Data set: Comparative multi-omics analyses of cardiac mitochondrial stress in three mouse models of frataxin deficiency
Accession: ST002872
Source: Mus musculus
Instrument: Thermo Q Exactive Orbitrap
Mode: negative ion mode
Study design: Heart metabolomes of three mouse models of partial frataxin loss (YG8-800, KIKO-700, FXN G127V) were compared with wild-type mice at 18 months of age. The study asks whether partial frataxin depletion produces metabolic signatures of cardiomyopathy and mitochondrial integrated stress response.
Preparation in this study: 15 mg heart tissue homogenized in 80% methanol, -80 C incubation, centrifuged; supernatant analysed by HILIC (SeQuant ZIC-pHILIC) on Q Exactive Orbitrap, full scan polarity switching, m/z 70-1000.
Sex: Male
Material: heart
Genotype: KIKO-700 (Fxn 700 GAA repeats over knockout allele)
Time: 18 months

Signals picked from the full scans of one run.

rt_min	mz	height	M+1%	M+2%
9.82	128.018	1.5e4	-	-
9.82	284.267	1.2e4	-	-
9.84	88.037	1.1e5	-	-
9.84	414.170	4.6e4	-	-
9.84	302.101	2.8e4	-	-
9.84	518.234	2.2e4	-	-
9.84	911.441	2.1e4	-	-
9.84	273.120	1.8e4	-	-
9.84	281.092	1.7e4	-	-
9.84	284.110	1.6e4	-	-
9.84	414.183	1.3e4	-	-
9.84	429.050	1.2e4	-	-
9.86	124.999	7.2e4	-	-
9.86	300.039	6.7e4	-	-
9.86	649.303	6.0e4	23	-
9.86	134.036	2.5e4	-	-
9.86	128.030	2.2e4	-	-
9.86	266.089	1.9e4	-	-
9.86	191.035	1.9e4	-	-
9.86	181.025	1.8e4	-	-
9.86	111.028	1.6e4	-	-
9.86	83.014	1.5e4	-	-
9.89	288.051	1.2e5	-	-
9.89	206.030	1.1e5	-	-
9.89	135.031	9.5e4	-	-
9.89	125.024	6.0e4	-	-
9.89	109.029	4.2e4	-	-
9.89	299.087	3.1e4	-	-
9.89	238.050	2.8e4	-	-
9.89	177.032	2.5e4	-	-
9.89	136.015	2.1e4	-	-
9.91	189.088	9.3e4	-	-
9.91	262.128	5.4e4	-	-
9.91	917.479	5.1e4	-	-
9.91	130.073	3.9e4	-	-
9.91	112.046	3.4e4	-	-
9.91	142.014	3.4e4	-	-
9.91	586.095	3.3e4	-	-
9.91	208.061	2.1e4	-	-
9.91	146.013	1.9e4	-	-
